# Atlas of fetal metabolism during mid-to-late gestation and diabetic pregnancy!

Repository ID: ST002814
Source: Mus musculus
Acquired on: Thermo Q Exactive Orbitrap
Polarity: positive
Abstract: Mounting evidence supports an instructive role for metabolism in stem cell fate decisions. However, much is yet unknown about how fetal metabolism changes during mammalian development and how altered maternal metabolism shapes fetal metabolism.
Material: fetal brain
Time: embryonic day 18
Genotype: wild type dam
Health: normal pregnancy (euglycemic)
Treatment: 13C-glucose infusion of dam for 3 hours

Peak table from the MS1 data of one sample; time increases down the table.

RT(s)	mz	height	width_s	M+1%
539	214.014	4.3e4	18	-
539	465.076	4.1e4	15	-
539	209.059	3.5e4	34	-
539	522.039	3.0e4	12	-
539	156.083	2.7e4	24	-
539	329.155	2.6e4	15	-
539	156.024	2.3e4	49	-
539	165.113	2.2e4	133	-
539	500.966	2.1e4	15	-
539	403.003	2.0e4	21	-
539	224.128	1.4e4	99	-
539	201.112	1.4e4	151	-
539	434.333	1.3e4	28	-
539	186.123	1.3e4	24	-
542	212.127	1.4e5	24	-
542	212.104	1.2e5	21	-
542	220.003	1.0e5	40	-
542	212.056	8.0e4	18	-
542	271.104	7.8e4	37	-
542	543.073	7.1e4	18	-
542	522.201	6.5e4	28	-
542	203.041	6.4e4	15	-
542	184.042	5.4e4	12	-
542	88.112	5.4e4	18	-
542	422.977	4.8e4	15	-
542	308.108	4.6e4	34	-
542	308.072	4.5e4	37	-
542	639.122	4.5e4	25	-
542	308.149	4.2e4	31	-
542	617.821	3.8e4	40	69
542	380.157	3.8e4	18	-
542	476.091	3.4e4	18	-
542	176.091	3.3e4	60	-
542	471.092	2.9e4	12	-
542	111.055	2.7e4	201	-
542	646.192	2.5e4	12	-
542	84.044	2.5e4	31	-
542	152.073	2.2e4	21	-
542	233.058	2.0e4	34	-
542	442.034	1.9e4	18	-
542	166.086	1.8e4	92	-
545	389.130	1.2e5	21	-
545	203.021	7.7e4	18	-
545	330.074	7.6e4	21	-
545	203.084	7.1e4	18	-
545	203.062	6.5e4	21	-
545	617.947	6.4e4	25	-
545	299.969	5.3e4	18	-
545	106.050	5.3e4	28	-
545	686.061	4.8e4	15	-
545	617.695	4.8e4	15	115
545	244.066	4.6e4	24	-
545	391.100	4.5e4	18	-
545	112.051	4.2e4	21	-
545	203.128	4.1e4	15	-
545	203.091	3.9e4	12	-
545	179.048	3.6e4	31	-
545	705.937	3.4e4	31	-
545	293.170	3.3e4	21	-
545	244.067	3.3e4	12	-
545	136.051	3.1e4	18	-
545	285.092	2.9e4	31	-
545	247.047	2.7e4	18	-
545	181.070	2.7e4	12	-
545	168.068	2.6e4	177	-
545	152.070	2.2e4	25	-
545	244.117	2.2e4	114	-
545	171.087	1.9e4	34	-
545	76.040	1.8e4	31	-
545	164.055	1.8e4	15	-
545	198.112	1.8e4	89	-
545	77.022	1.7e4	24	-
545	104.082	1.4e4	31	-
545	104.059	1.4e4	143	-
548	213.094	1.1e5	65	-
548	133.060	6.7e4	28	-
548	151.070	6.4e4	28	-
548	562.153	6.0e4	15	-
548	228.122	4.9e4	85	-
548	408.074	4.7e4	18	-
548	216.062	4.5e4	18	-
548	386.145	4.5e4	21	-
548	457.924	3.9e4	18	-
548	160.096	3.8e4	412	-
548	279.685	3.7e4	21	-
548	706.081	3.7e4	22	-
548	405.064	3.6e4	12	-
548	307.946	3.4e4	21	-
548	132.102	3.3e4	130	-
548	469.048	3.1e4	15	-
548	304.059	2.8e4	13	-
548	301.069	2.8e4	28	-
548	706.224	2.6e4	28	-
548	260.043	2.6e4	24	-
548	157.097	2.4e4	127	-
548	221.062	2.0e4	12	-
548	481.078	1.8e4	15	-
548	89.071	1.6e4	116	-
548	172.109	1.6e4	31	-
548	306.074	1.5e4	15	-
551	212.084	1.8e5	133	-
551	283.018	1.6e5	19	26
551	194.117	1.3e5	385	-
551	109.076	1.2e5	28	-
551	618.071	8.2e4	21	-
551	282.099	7.8e4	28	-
551	227.222	5.1e4	37	-
551	432.065	4.7e4	16	-
551	244.029	4.6e4	19	-
551	333.085	4.3e4	34	-
551	249.046	3.5e4	21	-
551	289.038	3.4e4	16	-
551	281.029	3.0e4	21	-
551	434.072	3.0e4	13	-
551	424.038	3.0e4	44	-
551	176.961	2.9e4	25	-
551	246.036	2.8e4	21	-
551	261.984	2.8e4	22	-
551	360.139	2.8e4	13	-
551	286.028	2.6e4	19	-
551	265.050	2.5e4	13	-
551	256.927	2.4e4	19	-
551	218.124	2.3e4	13	-
551	379.934	2.3e4	15	-
551	496.968	2.2e4	19	-
551	245.032	2.2e4	19	-
551	287.032	2.1e4	16	-
551	435.075	2.1e4	13	-
551	497.056	2.0e4	19	-
551	706.366	1.9e4	44	-
551	210.061	1.9e4	22	-
551	512.946	1.9e4	13	-
551	121.069	1.6e4	16	-
551	436.078	1.6e4	13	-
551	284.133	1.6e4	28	-
551	414.969	1.5e4	16	-
551	278.909	1.5e4	16	-
551	156.056	1.4e4	19	-
555	316.132	1.4e5	16	31
555	273.036	1.3e5	19	-
555	312.119	1.3e5	19	-
555	311.115	1.2e5	16	-
555	212.130	1.2e5	72	-
555	267.056	7.7e4	16	-
555	353.133	7.6e4	16	-
555	313.122	7.3e4	16	-
555	313.028	7.3e4	16	-
555	275.043	6.9e4	16	-
555	274.039	6.9e4	16	-
555	262.040	6.5e4	19	-
555	308.075	6.3e4	25	-
555	219.005	5.0e4	16	-
555	318.139	4.9e4	16	-
555	276.046	4.7e4	19	-
555	263.043	4.7e4	19	-
555	314.031	3.9e4	13	-
555	277.049	3.8e4	16	-
555	314.126	3.6e4	13	-
555	398.992	3.6e4	25	-
555	237.015	3.4e4	13	-
555	222.014	3.3e4	13	-
555	315.128	3.2e4	16	-
555	433.069	3.1e4	13	-
555	221.011	3.0e4	19	-
555	332.052	2.9e4	25	-
555	171.137	2.7e4	78	-
555	196.080	2.6e4	133	-
555	414.882	2.6e4	19	-
555	110.079	2.5e4	31	-
555	290.062	2.3e4	16	-
555	293.053	2.1e4	13	-
555	301.015	2.0e4	22	-
555	173.092	2.0e4	130	-
555	198.943	1.9e4	19	-
555	311.082	1.8e4	13	-
555	219.047	1.4e4	28	-
558	212.105	1.2e5	32	-
558	303.046	6.6e4	22	-
558	291.046	4.1e4	19	-
558	315.035	4.0e4	16	-
558	346.123	3.9e4	29	-
558	321.057	3.7e4	16	-
558	347.166	3.6e4	19	-
558	220.008	3.4e4	16	-
558	309.075	2.3e4	16	-
558	343.039	2.3e4	13	-
558	213.047	2.2e4	13	-
558	184.090	1.7e4	25	-
558	223.018	1.6e4	13	-
558	360.149	1.5e4	19	-
561	231.010	1.3e5	25	-
561	294.139	4.4e4	16	-
561	161.128	2.9e4	31	-
561	246.984	2.9e4	19	-
561	289.113	2.6e4	40	-
561	240.924	1.9e4	16	-
561	305.053	1.6e4	16	-
561	554.076	1.5e4	13	-
561	150.076	1.3e4	54	-
564	198.027	9.5e4	19	-
564	309.164	6.8e4	59	35
564	212.135	6.2e4	19	-
564	226.055	6.2e4	38	-
564	205.118	5.5e4	22	-
564	708.079	3.6e4	13	-
564	665.037	3.5e4	16	44
564	592.052	3.4e4	13	44
564	333.058	2.8e4	16	-
564	591.049	2.7e4	16	-
564	502.984	2.5e4	16	-
564	214.970	2.5e4	48	-
564	680.924	2.2e4	51	-
567	590.107	1.4e5	19	17
567	589.042	8.0e4	16	53
567	589.104	7.7e4	19	-
567	427.094	6.0e4	19	-
567	337.170	5.6e4	22	28
567	315.184	3.4e4	22	-
567	567.060	2.4e4	16	-
567	145.133	2.0e4	22	-
570	212.124	9.0e4	22	-
570	684.253	8.1e4	26	30
570	212.108	6.1e4	92	-
570	343.191	3.2e4	16	-
570	394.188	1.2e4	68	-
570	218.138	1.2e4	16	-
570	117.102	1.2e4	32	-
574	212.060	1.5e5	133	-
574	260.052	1.2e5	19	-
574	215.093	9.2e4	133	-
574	649.020	4.7e4	22	-
574	538.082	3.8e4	19	-
574	596.184	3.7e4	32	-
574	605.977	3.1e4	19	-
574	681.210	3.1e4	35	-
574	423.181	3.1e4	98	-
574	426.990	3.0e4	26	-
574	725.923	3.0e4	22	-
574	710.034	2.9e4	13	179
574	97.028	1.3e4	16	-
574	166.143	1.3e4	23	-
574	186.123	1.1e4	29	-
574	206.102	1.0e4	13	-
577	364.064	1.9e5	19	12
577	710.076	1.4e5	35	-
577	327.595	9.0e4	16	-
577	709.789	9.0e4	48	-
577	621.192	8.9e4	38	50
577	627.947	8.6e4	26	27
577	177.050	8.3e4	16	-
577	212.074	6.9e4	44	-
577	212.116	6.0e4	29	-
577	828.087	5.1e4	16	-
577	180.044	4.3e4	58	-
577	709.646	4.2e4	38	58
577	178.053	3.6e4	16	-
577	710.505	3.5e4	48	-
577	212.068	2.9e4	19	-
577	719.088	2.7e4	29	-
577	512.014	2.6e4	19	-
577	595.934	2.2e4	32	-
577	589.008	2.1e4	19	-
577	681.067	2.0e4	51	-
577	681.353	1.7e4	42	-
577	912.001	1.7e4	13	-
577	513.018	1.7e4	16	-
577	621.944	1.4e4	13	-
577	174.087	9.8e3	35	-
580	319.112	1.6e5	16	-
580	139.017	1.6e5	61	-
580	212.105	1.5e5	26	-
580	243.026	1.5e5	54	-
580	709.933	1.4e5	41	-
580	546.997	9.4e4	26	29
580	281.073	8.1e4	19	-
580	551.951	5.7e4	26	-
580	768.030	5.4e4	16	-
580	313.174	4.8e4	355	-
580	586.974	4.4e4	26	-
580	750.067	4.4e4	19	-
580	226.018	4.2e4	13	-
580	231.035	3.7e4	16	-
580	827.920	3.2e4	48	-
580	790.003	3.0e4	13	-
580	227.022	2.3e4	13	-
580	567.968	2.0e4	16	-
580	508.032	1.9e4	13	-
580	245.032	1.6e4	13	-
580	158.096	1.3e4	13	-
580	250.037	1.0e4	26	-
580	187.096	1.0e4	16	-
580	188.091	9.6e3	29	-
583	212.086	1.8e5	151	-
583	225.015	1.5e5	19	-
583	284.083	1.2e5	19	-
583	621.443	1.0e5	51	-
583	283.018	1.0e5	19	19
583	267.056	6.9e4	19	-
583	262.138	6.0e4	19	-
583	264.046	5.1e4	19	-
583	484.275	3.6e4	23	-
583	282.076	3.1e4	23	-
583	249.046	2.8e4	13	-
583	289.038	2.5e4	13	-
583	304.078	2.4e4	19	-
583	228.025	2.3e4	16	-
583	283.079	2.3e4	13	-
583	207.005	2.1e4	13	-
583	417.160	2.1e4	16	-
583	649.928	2.0e4	19	-
583	503.102	1.6e4	16	-
587	212.012	1.4e5	69	-
587	621.317	1.2e5	45	-
587	290.145	9.4e4	16	-
587	277.102	8.0e4	16	-
587	386.231	5.6e4	19	-
587	221.149	4.4e4	32	-
587	462.193	3.7e4	19	-
587	744.080	3.6e4	22	-
587	621.818	3.1e4	26	-
587	320.108	3.0e4	16	-
587	145.097	2.8e4	48	-
587	189.148	1.3e4	35	-
587	284.294	1.1e4	22	-
587	183.101	1.1e4	35	-
590	621.567	8.9e4	38	-
590	276.154	6.1e4	22	-
590	212.139	5.7e4	10	-
590	265.055	5.2e4	38	-
590	828.254	5.1e4	26	-
590	621.066	4.7e4	42	-
590	304.160	3.5e4	19	-
590	88.038	3.5e4	16	-
590	360.149	2.7e4	16	-
590	176.141	2.3e4	26	-
590	828.587	2.1e4	38	-
590	454.158	1.8e4	16	-
590	200.164	1.1e4	26	-
593	812.091	1.2e5	16	25
593	136.061	8.9e4	148	-
593	710.219	8.5e4	48	-
593	834.064	7.6e4	19	-
593	133.124	6.2e4	26	-
593	565.126	4.2e4	16	-
593	828.421	2.7e4	54	-
593	587.108	2.4e4	12	-
593	452.149	2.4e4	19	-
593	932.036	1.6e4	13	-
593	84.044	1.4e4	22	-
593	290.268	1.4e4	277	-
593	434.333	1.2e4	78	-
593	384.220	1.2e4	38	-
593	111.117	1.0e4	42	-
596	322.123	1.7e5	16	13
596	488.162	1.7e5	19	17
596	612.179	1.5e5	19	-
596	263.086	1.3e5	19	-
596	446.115	1.2e5	19	20
596	547.163	1.2e5	16	-
596	350.154	1.0e5	19	-
596	158.044	1.0e5	19	-
596	88.039	9.3e4	13	-
596	424.154	6.7e4	19	-
596	70.241	5.8e4	16	-
596	269.076	5.5e4	16	-
596	76.273	4.7e4	16	-
596	241.081	4.7e4	16	-
596	257.148	4.2e4	195	-
596	245.076	3.5e4	19	-
596	394.144	3.3e4	22	-
596	363.149	3.1e4	16	-
596	451.166	2.9e4	19	-
596	569.144	2.7e4	16	-
596	594.186	2.2e4	13	-
596	378.149	2.1e4	13	-
596	327.059	2.1e4	16	-
596	565.209	1.4e4	16	-
596	226.107	1.3e4	88	-
596	160.133	1.1e4	64	-
596	170.128	1.1e4	38	-
599	404.024	1.5e5	22	17
599	400.243	9.2e4	576	-
599	290.097	8.7e4	29	-
599	192.050	7.4e4	19	-
599	305.151	6.6e4	16	-
599	228.195	6.5e4	530	-
599	349.061	5.7e4	19	-
599	368.093	3.4e4	16	-
599	447.037	3.2e4	19	-
599	142.086	2.8e4	506	-
599	468.098	2.2e4	19	-
599	238.179	1.6e4	337	-
599	217.081	1.4e4	26	-
599	645.128	1.4e4	13	-
602	212.105	1.1e5	29	-
602	213.094	9.6e4	55	-
602	187.000	6.9e4	26	-
602	305.160	5.0e4	19	-
602	204.026	3.5e4	22	-
602	235.117	2.8e4	583	-
